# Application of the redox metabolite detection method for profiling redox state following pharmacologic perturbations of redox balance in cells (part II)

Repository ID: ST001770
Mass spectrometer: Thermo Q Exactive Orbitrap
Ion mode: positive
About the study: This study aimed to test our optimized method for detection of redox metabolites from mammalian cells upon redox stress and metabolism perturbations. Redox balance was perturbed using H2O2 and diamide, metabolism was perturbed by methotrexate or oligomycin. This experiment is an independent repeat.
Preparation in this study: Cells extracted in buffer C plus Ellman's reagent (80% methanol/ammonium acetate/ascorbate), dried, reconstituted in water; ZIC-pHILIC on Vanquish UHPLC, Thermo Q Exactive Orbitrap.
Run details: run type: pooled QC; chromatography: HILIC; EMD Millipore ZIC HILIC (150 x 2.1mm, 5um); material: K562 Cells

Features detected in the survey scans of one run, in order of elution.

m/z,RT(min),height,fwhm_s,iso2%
474.008,1.79,1.0e6,11,-
460.268,1.79,7.9e5,13,-
842.658,1.79,7.5e5,23,-
78.174,1.79,6.5e5,19,-
409.179,1.79,6.0e5,8,-
82.955,1.79,5.8e5,15,-
78.173,1.79,5.3e5,23,-
488.300,1.79,5.1e5,11,-
674.508,1.79,4.6e5,15,-
737.580,1.79,4.5e5,15,-
237.196,1.79,4.2e5,73,-
78.285,1.79,2.7e5,15,-
332.206,1.82,8.5e5,11,-
502.040,1.82,6.2e5,8,-
316.320,1.82,5.8e5,13,-
550.386,1.82,5.8e5,11,-
568.338,1.82,5.0e5,8,-
432.237,1.82,4.7e5,11,-
730.569,1.82,3.3e5,11,-
785.648,1.86,9.7e5,30,-
345.274,1.86,8.9e5,11,-
480.308,1.86,8.4e5,13,-
702.537,1.86,7.2e5,11,-
459.993,1.86,7.0e5,8,-
508.375,1.86,5.4e5,11,-
87.623,1.86,5.0e5,15,-
81.618,1.86,3.5e5,9,-
342.299,1.86,3.4e5,11,-
159.149,1.86,2.3e5,8,-
83.067,1.86,2.1e5,11,-
731.604,1.89,1.1e6,25,-
438.297,1.89,9.6e5,17,-
367.131,1.89,9.2e5,9,-
163.075,1.89,7.2e5,11,-
480.344,1.89,6.6e5,15,-
339.263,1.89,6.6e5,15,-
330.336,1.89,6.0e5,13,-
209.153,1.89,4.9e5,9,-
544.339,1.89,4.5e5,17,-
167.154,1.89,4.4e5,9,-
549.977,1.89,4.4e5,11,-
510.354,1.89,4.0e5,17,-
358.367,1.89,3.2e5,11,-
273.253,1.89,3.2e5,9,-
331.001,1.89,2.9e5,11,-
494.323,1.93,1.1e6,17,-
219.122,1.93,1.1e6,6,-
643.224,1.93,7.1e5,11,-
500.303,1.93,4.1e5,9,-
152.047,1.93,3.8e5,9,-
289.292,1.93,2.8e5,11,-
468.308,1.96,7.3e5,17,-
251.185,1.96,7.2e5,11,-
466.328,1.96,4.5e5,13,-
211.096,1.96,4.0e5,8,-
163.133,1.96,3.8e5,11,-
400.341,1.96,2.9e5,9,-
241.169,1.96,2.9e5,9,-
91.052,2.00,1.1e6,8,-
669.203,2.00,9.8e5,15,-
115.040,2.00,9.8e5,8,-
836.614,2.00,9.0e5,30,-
532.084,2.00,7.0e5,11,-
300.289,2.00,6.6e5,21,-
438.169,2.00,6.4e5,8,-
494.140,2.00,6.1e5,11,-
116.033,2.00,5.6e5,8,-
520.335,2.00,5.3e5,19,-
197.117,2.00,5.3e5,9,-
393.158,2.00,5.3e5,8,-
95.040,2.00,4.8e5,11,-
161.040,2.00,4.4e5,8,-
220.133,2.00,3.3e5,9,-
476.306,2.03,7.4e5,13,-
450.320,2.03,6.6e5,11,-
371.326,2.03,5.8e5,19,-
432.309,2.03,4.9e5,15,-
240.232,2.03,3.0e5,13,-
244.190,2.07,1.1e6,9,-
226.180,2.07,8.6e5,11,-
138.102,2.07,4.6e5,62,-
274.273,2.07,4.3e5,19,-
795.571,2.07,3.0e5,6,-
316.320,2.07,2.9e5,11,-
454.292,2.07,2.8e5,6,-
308.169,2.07,2.8e5,6,-
414.299,2.07,2.7e5,11,-
279.158,2.07,2.2e5,41,-
273.253,2.07,2.0e5,9,-
289.247,2.11,4.6e5,9,-
382.215,2.11,4.2e5,9,-
193.143,2.11,3.2e5,9,-
815.690,2.11,2.9e5,21,-
798.597,2.11,2.1e5,17,-
742.535,2.11,1.9e5,13,-
799.667,2.11,1.6e5,9,-
838.590,2.11,1.6e5,13,-
749.583,2.11,1.3e5,32,-
327.201,2.14,4.2e5,9,-
167.154,2.14,4.0e5,67,-
